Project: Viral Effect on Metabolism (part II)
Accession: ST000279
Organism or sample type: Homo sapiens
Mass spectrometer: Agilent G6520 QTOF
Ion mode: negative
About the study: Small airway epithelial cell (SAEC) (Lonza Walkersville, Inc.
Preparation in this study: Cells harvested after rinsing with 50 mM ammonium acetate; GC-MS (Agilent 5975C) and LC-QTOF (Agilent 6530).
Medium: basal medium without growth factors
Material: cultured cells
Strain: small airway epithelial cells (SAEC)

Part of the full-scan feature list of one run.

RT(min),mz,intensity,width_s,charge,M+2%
12.42,518.291,2.0e3,35,-,-
12.42,235.182,1.9e3,68,-,-
12.42,276.052,1.8e3,80,-,-
12.44,513.295,4.8e3,108,-,-
12.44,472.256,4.0e3,123,-,-
12.44,365.235,3.8e3,33,-,-
12.44,512.318,2.6e3,56,-,-
12.44,540.317,2.5e3,44,-,-
12.44,89.027,2.0e3,49,-,-
12.44,315.228,1.9e3,9,-,-
12.44,299.229,1.8e3,9,-,-
12.44,492.301,1.8e3,21,-,-
12.46,136.939,5.7e3,108,-,-
12.46,201.027,4.1e3,51,-,-
12.46,474.262,2.9e3,8,-,-
12.46,273.031,2.7e3,7,-,-
12.46,194.986,2.5e3,147,-,-
12.46,323.217,2.4e3,35,-,-
12.46,544.303,2.0e3,35,-,-
12.47,261.129,3.2e3,115,-,-
12.47,661.369,2.9e3,132,-,-
12.47,375.185,2.9e3,61,-,-
12.47,662.373,2.8e3,84,-,-
12.47,323.221,2.6e3,10,-,-
12.47,409.173,2.6e3,54,-,-
12.47,144.994,2.4e3,40,-,-
12.47,528.281,2.0e3,40,-,-
12.47,333.172,1.9e3,9,-,-
12.47,542.305,1.8e3,33,-,-
12.49,253.073,5.1e3,28,-,-
12.49,635.359,4.5e3,107,-,-
12.49,529.287,4.0e3,141,-,-
12.49,303.220,2.7e3,33,-,-
12.49,325.025,2.5e3,29,-,-
12.49,445.270,2.4e3,20,-,-
12.49,217.100,2.0e3,12,-,-
12.49,542.299,1.8e3,33,-,-
12.49,358.229,1.8e3,8,-,-
12.49,137.035,1.7e3,29,-,-
12.51,373.203,4.6e3,19,-,-
12.51,274.056,4.2e3,134,-,-
12.51,173.960,4.1e3,87,-,-
12.51,393.196,3.0e3,25,-,-
12.51,600.376,2.1e3,112,-,-
12.51,337.225,2.0e3,23,-,-
12.51,309.083,1.9e3,5,-,-
12.51,236.995,1.8e3,25,-,-
12.51,433.195,1.8e3,7,-,-
12.51,157.030,1.8e3,13,-,-
12.51,269.242,1.7e3,6,-,-
12.52,444.247,3.5e3,65,-,-
12.52,446.252,3.0e3,16,-,-
12.52,501.271,2.8e3,42,-,-
12.52,333.175,2.6e3,63,-,-
12.52,317.240,2.4e3,47,-,-
12.52,319.255,2.2e3,47,-,-
12.52,557.322,2.1e3,93,-,-
12.52,401.201,1.8e3,11,-,-
12.52,185.154,1.7e3,40,-,-
12.52,451.308,1.7e3,9,-,-
12.54,309.213,2.7e3,29,-,-
12.54,210.916,2.3e3,34,-,-
12.54,495.281,2.1e3,10,-,-
12.54,483.326,1.8e3,8,-,-
12.56,471.266,3.7e3,76,-,-
12.56,289.077,3.4e3,10,-,-
12.56,252.972,2.7e3,43,-,-
12.56,491.280,2.5e3,63,-,-
12.56,198.964,2.4e3,18,-,-
12.56,543.299,2.2e3,32,-,-
12.56,486.253,2.2e3,33,-,-
12.57,174.992,5.4e3,86,-,-
12.57,497.280,3.0e3,39,-,-
12.57,415.270,2.3e3,22,-,-
12.57,255.024,2.1e3,35,-,-
12.59,120.035,3.2e3,81,-,-
12.59,420.252,2.4e3,22,-,-
12.61,423.323,3.4e3,23,-,-
12.61,364.238,2.3e3,237,-,-
12.61,499.277,2.0e3,25,-,-
12.62,474.271,3.1e3,6,-,-
12.62,287.242,2.9e3,9,-,-
12.62,502.346,2.3e3,64,-,-
12.62,504.276,2.1e3,23,-,-
12.62,310.878,1.7e3,24,-,-
12.62,373.209,1.7e3,14,-,-
12.64,325.023,2.0e3,7,-,-
12.64,303.223,1.9e3,15,-,-
12.64,260.882,1.7e3,20,-,-
12.66,220.889,4.5e3,24,-,-
12.66,463.286,4.1e3,46,-,-
12.66,255.026,2.6e3,22,-,-
12.66,499.284,2.2e3,8,-,-
12.66,263.107,1.9e3,13,-,-
12.66,537.324,1.8e3,17,-,-
12.67,61.990,4.4e3,110,-,-
12.67,287.245,3.3e3,14,-,-
12.67,263.042,2.6e3,8,-,-
12.67,156.987,2.4e3,13,-,-
12.67,244.907,2.1e3,23,-,-
12.67,269.045,1.7e3,8,-,-
12.69,460.304,3.5e3,7,-,-
12.69,502.254,3.4e3,106,-,-
12.69,381.186,3.0e3,25,-,-
12.69,591.339,2.1e3,10,-,-
12.69,419.240,2.0e3,16,-,-
12.69,316.280,2.0e3,21,-,-
12.69,533.272,1.8e3,21,-,-
12.69,603.345,1.8e3,41,-,-
12.71,132.936,4.4e3,27,-,-
12.71,608.384,2.9e3,129,-,-
12.71,271.019,2.5e3,19,-,-
12.71,305.267,2.1e3,45,-,-
12.72,462.282,2.5e3,11,-,-
12.72,485.272,1.9e3,8,-,-
12.72,361.192,1.8e3,21,-,-
12.74,516.287,2.7e3,19,-,-
12.74,446.262,2.2e3,6,-,-
12.74,301.237,2.2e3,80,-,-
12.74,248.052,1.8e3,21,-,-
12.76,375.181,4.1e3,26,-,-
12.76,325.193,2.7e3,16,-,-
12.76,397.158,2.7e3,27,-,-
12.76,318.149,2.1e3,98,-,-
12.77,189.010,3.7e3,80,-,-
12.77,474.272,3.1e3,5,-,-
12.77,460.299,3.0e3,11,-,-
12.77,365.232,2.9e3,9,-,-
12.77,540.313,2.5e3,22,-,-
12.77,156.951,2.4e3,16,-,-
12.77,583.351,2.3e3,22,-,-
12.81,511.297,2.6e3,8,-,-
12.81,325.022,1.9e3,9,-,-
12.81,388.139,1.9e3,18,-,-
12.81,357.215,1.8e3,10,-,-
12.82,409.175,2.0e3,10,-,-
12.82,485.262,2.0e3,8,-,-
12.82,403.190,1.8e3,12,-,-
12.84,495.274,2.4e3,19,-,-
12.84,462.276,2.3e3,11,-,-
12.86,259.226,3.8e3,54,-,-
12.86,192.955,2.1e3,7,-,-
12.86,365.110,1.8e3,16,-,-
12.86,299.220,1.8e3,6,-,-
12.86,317.239,1.7e3,6,-,-
12.87,450.310,2.8e3,47,-,-
12.87,291.215,2.4e3,48,-,-
12.87,195.039,2.1e3,26,-,-
12.89,169.987,3.7e3,9,-,-
12.89,303.221,1.9e3,11,-,-
12.91,115.006,2.7e3,10,-,-
12.91,287.049,1.9e3,8,-,-
12.94,323.050,3.0e3,9,-,-
12.96,339.026,3.4e3,5,-,-
12.96,289.967,3.0e3,17,-,-
12.96,273.994,2.6e3,17,-,-
12.96,325.189,1.9e3,5,-,-
12.97,225.991,1.8e3,16,-,-
12.97,267.976,1.8e3,7,-,-
12.99,390.992,4.7e3,11,1,-
12.99,216.022,2.4e3,5,-,-
12.99,250.031,2.4e3,13,-,-
12.99,311.169,1.9e3,9,-,-
12.99,396.076,1.9e3,9,-,-
13.01,560.023,4.3e3,10,-,-
13.01,228.047,2.5e3,11,-,-
13.01,566.035,2.3e3,9,-,-
13.01,506.093,2.0e3,6,-,-
13.02,538.038,5.3e3,9,1,-
13.02,244.016,3.0e3,12,-,-
13.02,380.099,1.8e3,11,-,-
13.04,223.995,5.6e3,16,-,-
13.04,528.079,3.2e3,10,-,-
13.04,216.020,3.0e3,11,-,-
13.04,729.054,1.9e3,8,-,-
13.04,516.054,1.8e3,7,-,-
13.06,204.005,3.8e3,13,-,-
13.07,847.109,4.5e3,10,1,21
13.07,869.092,3.0e3,9,1,-
13.07,460.224,2.1e3,9,-,-
13.09,853.117,3.5e3,9,1,-
13.14,578.008,5.3e3,12,1,-
13.14,351.097,2.3e3,75,-,-
13.14,663.359,2.1e3,16,-,-
13.14,345.086,1.9e3,14,-,-
13.16,160.063,5.5e3,9,-,-
13.16,684.082,4.0e3,12,1,-
13.19,174.986,3.9e3,11,-,-
13.19,722.041,1.9e3,13,-,-
13.19,423.313,1.8e3,8,-,-
13.19,477.307,1.7e3,14,-,-
13.21,514.301,5.4e3,133,-,-
13.21,463.287,3.6e3,26,-,-
13.21,446.259,2.3e3,14,-,-
13.22,242.081,5.2e3,15,-,-
13.22,96.971,3.9e3,15,-,-
13.22,244.059,3.4e3,16,-,-
13.22,278.049,1.8e3,13,-,-
13.24,365.234,2.7e3,23,-,-
13.24,301.236,1.9e3,23,-,-
